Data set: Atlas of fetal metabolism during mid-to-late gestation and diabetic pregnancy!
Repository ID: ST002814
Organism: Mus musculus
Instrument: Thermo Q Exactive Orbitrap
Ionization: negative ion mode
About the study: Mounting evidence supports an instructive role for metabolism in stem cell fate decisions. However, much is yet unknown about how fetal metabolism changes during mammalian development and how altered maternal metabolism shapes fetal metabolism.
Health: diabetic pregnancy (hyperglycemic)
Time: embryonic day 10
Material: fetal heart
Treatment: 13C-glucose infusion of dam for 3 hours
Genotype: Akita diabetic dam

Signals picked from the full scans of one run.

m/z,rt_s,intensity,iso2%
344.0746,418,5.3e4,-
172.0391,418,5.2e4,-
257.0537,418,4.3e4,-
286.0694,418,3.1e4,-
308.0979,421,3.6e5,12
154.0258,421,2.4e5,-
288.1194,421,1.9e5,-
216.0297,421,1.7e5,-
72.0076,421,8.4e4,-
311.1078,421,8.0e4,-
156.0233,421,8.0e4,-
258.9768,421,7.5e4,-
222.9338,421,5.1e4,-
328.4831,421,4.7e4,-
409.9849,421,4.7e4,-
462.9878,421,4.5e4,-
840.0002,421,4.3e4,-
839.3347,421,4.0e4,-
314.1178,421,3.5e4,-
365.2452,421,3.0e4,-
292.0889,421,2.8e4,-
286.9683,421,2.6e4,-
74.9387,424,4.4e5,-
218.9397,424,3.8e5,-
96.9424,424,2.9e5,-
96.9799,424,2.7e5,-
220.9368,424,2.6e5,-
195.9749,424,2.5e5,-
142.9714,424,2.5e5,-
140.9744,424,2.4e5,-
193.9778,424,1.8e5,-
98.9547,424,1.5e5,-
87.9712,424,1.4e5,-
197.9719,424,1.1e5,-
98.9391,424,1.1e5,-
89.9682,424,1.0e5,-
98.9771,424,9.6e4,-
215.0696,424,9.3e4,-
194.9765,424,9.0e4,-
144.9685,424,8.7e4,-
303.9789,424,8.2e4,-
301.9817,424,8.1e4,-
329.4818,424,7.1e4,-
112.0137,424,5.0e4,-
112.9978,424,5.0e4,-
354.9848,424,4.9e4,-
123.9478,424,4.9e4,-
838.0035,424,4.6e4,-
355.9832,424,4.6e4,-
330.4805,424,4.2e4,-
250.9755,424,4.2e4,-
108.9183,424,4.1e4,-
299.9845,424,4.0e4,-
80.9734,424,4.0e4,-
106.9213,424,3.8e4,-
464.9847,424,3.6e4,-
171.0245,424,3.4e4,-
246.9815,424,3.3e4,-
407.9877,424,3.0e4,-
836.0056,424,2.9e4,-
436.4866,424,2.8e4,-
696.6612,424,2.6e4,-
199.9690,424,2.5e4,-
695.3308,424,2.4e4,-
96.9581,427,4.0e5,-
102.0182,427,3.1e5,-
319.2399,427,2.7e5,-
195.0201,427,2.0e5,-
195.0774,427,1.3e5,-
291.2090,427,1.2e5,-
157.0240,427,1.1e5,-
376.0653,427,1.1e5,-
190.5330,427,1.0e5,-
169.0275,427,1.0e5,-
96.9728,427,9.2e4,-
321.2372,427,8.9e4,-
338.9484,427,7.0e4,-
336.9477,427,6.9e4,-
125.9449,427,6.7e4,-
356.9816,427,6.3e4,-
221.0808,427,5.3e4,-
136.8902,427,4.5e4,-
293.2058,427,4.3e4,-
133.0339,427,4.1e4,-
96.9785,430,4.5e5,-
117.0179,430,4.5e5,-
168.0346,430,3.8e5,-
195.0425,430,2.7e5,-
96.9716,430,2.6e5,-
96.9934,430,2.3e5,-
112.9841,430,2.1e5,-
195.0406,430,2.1e5,-
362.1018,430,2.0e5,-
105.0178,430,1.1e5,-
100.9696,430,9.8e4,-
193.0011,430,8.5e4,-
162.8411,430,8.3e4,-
221.0077,430,7.6e4,-
111.0298,430,7.6e4,-
200.0668,430,5.0e4,-
203.0915,434,5.2e5,-
381.1091,434,5.1e5,-
189.0756,434,4.9e5,-
233.0295,434,4.8e5,-
205.0704,434,4.2e5,-
181.9647,434,4.0e5,-
330.0756,434,3.4e5,-
237.0606,434,3.4e5,-
130.0496,434,3.0e5,-
80.9154,434,3.0e5,-
225.0532,434,2.5e5,-
78.9174,434,2.5e5,-
139.0134,434,2.5e5,-
177.0392,434,2.5e5,-
198.0600,434,2.2e5,-
344.0914,434,2.2e5,-
318.0758,434,2.1e5,-
307.1138,434,1.6e5,-
164.8347,434,1.6e5,-
206.0084,434,1.6e5,-
231.0979,434,1.4e5,-
224.0555,434,1.4e5,-
142.0495,434,1.4e5,-
229.0821,434,1.4e5,-
170.8319,434,1.4e5,-
347.0741,434,1.3e5,-
179.0338,434,1.3e5,-
88.0026,434,1.1e5,-
404.1121,434,1.0e5,-
214.0712,434,8.8e4,-
232.0243,434,7.3e4,-
176.0552,434,7.2e4,-
313.1342,434,7.0e4,-
158.0809,434,7.0e4,-
199.0598,434,6.7e4,-
238.1076,434,6.7e4,-
243.0264,434,6.4e4,-
320.9827,434,6.2e4,-
318.9819,434,6.0e4,-
169.0493,434,6.0e4,-
223.0137,434,5.5e4,-
72.9916,434,5.2e4,-
152.8707,434,5.0e4,-
156.0652,434,4.9e4,-
198.0143,434,4.9e4,-
162.0183,434,4.9e4,-
185.0556,434,4.4e4,-
182.0195,437,4.5e5,-
266.9997,437,4.4e5,-
123.9689,437,3.7e5,-
138.0294,437,3.2e5,-
84.0077,437,2.6e5,-
232.0817,437,2.1e5,-
170.9956,437,2.0e5,-
138.0182,437,2.0e5,-
217.0709,437,1.7e5,-
171.0762,437,1.6e5,-
367.1034,437,1.5e5,-
505.1047,437,1.3e5,-
208.0238,437,1.3e5,-
161.0077,437,1.2e5,-
219.0866,437,1.1e5,-
440.0360,437,1.1e5,-
136.0388,437,9.8e4,-
383.0990,437,9.3e4,-
187.0236,437,9.2e4,-
194.0446,437,8.8e4,-
132.8664,437,8.5e4,-
182.0446,437,8.4e4,-
155.9924,437,8.3e4,-
256.0946,437,8.2e4,-
140.0703,437,8.0e4,-
217.0619,437,4.9e4,-
247.0815,437,4.8e4,-
166.0496,437,4.5e4,-
269.2480,437,4.3e4,-
297.2427,437,4.1e4,-
170.0810,437,3.3e4,-
199.0966,437,3.3e4,-
201.1119,437,2.7e4,-
123.9874,440,3.4e5,-
197.8068,440,3.3e5,-
124.0142,440,3.0e5,-
124.0255,440,2.6e5,-
195.8096,440,2.6e5,-
193.0129,440,2.3e5,-
199.8039,440,2.0e5,-
143.0336,440,2.0e5,-
374.0356,440,1.5e5,-
103.9975,440,1.3e5,-
364.0910,440,9.1e4,-
220.0022,440,8.8e4,-
249.0616,440,8.4e4,-
343.0806,440,8.0e4,-
186.1123,440,8.0e4,-
144.0189,440,7.2e4,-
368.1072,440,7.0e4,-
149.0230,440,6.9e4,-
880.1477,440,6.6e4,-
771.0605,440,6.2e4,-
144.0652,440,5.4e4,-
222.0260,440,5.3e4,-
134.8635,440,5.2e4,-
329.1233,440,4.9e4,-
372.1286,440,4.7e4,-
112.0026,440,3.8e4,-
125.0030,443,4.6e5,-
91.0490,443,3.7e5,-
749.0791,443,3.7e5,30
874.0934,443,2.6e5,37
163.9985,443,1.6e5,-
74.0225,443,1.4e5,-
999.1086,443,1.1e5,-
250.0198,443,1.0e5,-
755.1337,443,7.3e4,-
106.9793,443,5.7e4,-
167.9958,443,5.5e4,-
185.0443,443,5.4e4,-
242.0509,443,5.2e4,-
81.9514,443,4.8e4,-
154.0859,443,4.7e4,-
144.0370,443,4.5e4,-
698.0768,443,4.3e4,-
222.0399,443,3.9e4,-
163.0510,443,3.8e4,-
157.0605,443,3.7e4,-
90.0173,443,3.2e4,-
113.0229,446,3.8e5,-
119.0335,446,3.3e5,-
124.0152,446,3.3e5,-
123.9859,446,2.8e5,-
71.0124,446,2.7e5,-
105.0364,446,2.0e5,-
373.1241,446,2.0e5,21
167.0644,446,1.3e5,-
181.0617,446,1.2e5,-
630.1187,446,1.2e5,-
280.2639,446,1.1e5,-
102.0264,446,8.3e4,-
115.0299,446,8.3e4,-
197.0564,446,7.5e4,-
646.0465,446,7.5e4,-
182.0084,446,7.2e4,-
379.1445,446,6.7e4,-
278.2482,446,6.7e4,-
312.0859,446,6.4e4,-
125.9860,446,6.0e4,-
228.0804,446,5.8e4,-
196.0237,446,5.4e4,-
184.0716,446,4.5e4,-
228.2041,446,4.4e4,-
121.0394,446,4.2e4,-
72.0157,446,4.1e4,-
395.0788,446,4.1e4,-
112.0501,446,4.0e4,-
191.0549,449,4.7e5,-
101.0230,449,4.3e5,-
185.0750,449,4.2e5,-
190.0133,449,4.1e5,-
270.0759,449,3.5e5,-
170.0445,449,3.1e5,-
146.0233,449,2.8e5,-
118.0397,449,2.3e5,-
349.0648,449,2.1e5,-
540.0520,449,2.1e5,-
787.1147,449,2.1e5,-
270.0649,449,1.9e5,-
209.0081,449,1.8e5,-
180.0582,449,1.6e5,-
95.9746,449,1.5e5,-
309.0867,449,1.4e5,-
123.0471,449,1.4e5,-
276.0847,449,1.2e5,-
215.0086,449,1.2e5,-
351.0716,449,1.2e5,-
195.0288,449,1.0e5,-
114.0264,449,9.9e4,-
350.0685,449,9.5e4,-
182.0649,449,9.5e4,-
596.0836,449,8.3e4,-
145.0543,449,8.0e4,-
120.0368,449,7.7e4,-
667.1170,449,7.4e4,-
73.5679,449,6.7e4,-
138.9804,449,6.7e4,-
912.1295,449,6.4e4,-
171.0187,449,6.0e4,-
721.0983,449,5.3e4,-
272.0713,449,5.1e4,-
99.0437,449,4.7e4,-
149.0442,449,4.6e4,-
145.0850,449,4.3e4,-
182.9516,449,3.1e4,-
231.0501,449,3.1e4,-
127.0499,453,3.8e5,-
173.0442,453,3.6e5,-
165.0096,453,1.2e5,-
216.0294,453,1.0e5,-
153.0180,453,9.7e4,-
146.0576,453,8.6e4,-
110.0069,453,8.1e4,-
361.0914,453,6.8e4,-
396.0174,453,5.4e4,-
137.0342,453,5.0e4,-
311.1679,453,4.5e4,-
436.1116,453,4.4e4,-
125.0341,453,4.0e4,-
95.0124,453,3.6e4,-
209.0194,453,3.4e4,-
172.0966,453,3.1e4,-
126.0546,453,2.9e4,-
93.0163,453,2.7e4,-
288.0751,456,4.9e5,23
325.1243,456,4.7e5,-
294.0951,456,3.5e5,-
113.0342,456,3.4e5,-
331.1445,456,3.2e5,-
311.1088,456,2.8e5,25
335.0943,456,2.5e5,-
164.9947,456,2.2e5,-
279.0763,456,2.0e5,-
326.1278,456,1.9e5,-
317.1289,456,1.9e5,-
327.1311,456,1.6e5,-
165.0252,456,1.4e5,-
173.0344,456,1.4e5,-
114.0182,456,1.2e5,-
328.1344,456,1.1e5,-
182.9352,456,9.8e4,-
165.0742,456,8.6e4,-
291.0845,456,7.9e4,-
266.0876,456,7.8e4,-
182.9543,456,7.2e4,-
286.9772,456,6.6e4,-
167.0424,456,6.6e4,-
111.0186,456,5.9e4,-
236.0767,456,5.9e4,-
165.0288,456,5.6e4,-
165.0473,456,4.5e4,-
241.0109,456,3.4e4,-
257.0197,456,2.8e4,-
466.1222,459,3.2e5,-
255.0084,459,2.3e5,-
221.0760,459,2.2e5,20
321.1294,459,1.7e5,-
569.1853,459,1.5e5,-
292.0580,459,1.3e5,-
196.0277,459,9.8e4,-
471.1035,459,9.5e4,-
771.1204,459,7.2e4,-
214.0135,459,6.8e4,-
77.0378,459,6.3e4,-
168.0048,459,5.6e4,-
432.1280,459,5.2e4,-
299.1186,459,5.0e4,-
365.1355,459,4.6e4,-
217.0245,459,4.2e4,-
175.0599,462,2.7e5,-
165.0424,462,1.5e5,-
165.0269,462,1.3e5,-
217.0819,462,1.2e5,-
257.1024,462,1.1e5,-
411.0731,462,9.3e4,-
388.0228,462,7.0e4,-
171.0287,462,6.8e4,-
377.0845,462,6.1e4,-
297.9716,462,3.9e4,-
694.1263,462,3.4e4,-
341.1079,465,4.0e5,-
307.1139,465,2.5e5,-
444.1711,465,2.3e5,-
193.0342,465,2.1e5,-
150.0575,465,1.9e5,-
264.1083,465,1.6e5,-
115.0386,465,1.5e5,-
328.0574,465,1.4e5,-
593.1424,465,1.2e5,-
324.0927,465,1.2e5,-
182.9912,465,9.4e4,-
233.0195,465,8.1e4,-
284.9903,465,7.9e4,-
236.0227,465,6.8e4,-
121.0428,465,5.4e4,-
273.1337,465,4.4e4,-
295.0927,465,4.1e4,-
290.0620,465,3.7e4,-
184.9876,465,3.4e4,-
139.0057,465,3.3e4,-
189.0296,465,3.2e4,-
206.0377,465,2.8e4,-
291.0764,468,3.8e5,-
166.0167,468,3.8e5,-
111.0073,468,3.1e5,-
173.0079,468,2.4e5,-
168.0232,468,2.3e5,-
152.5332,468,2.1e5,-
326.1083,468,1.3e5,-
144.0050,468,1.1e5,-
327.1117,468,8.3e4,-
332.1288,468,8.2e4,-
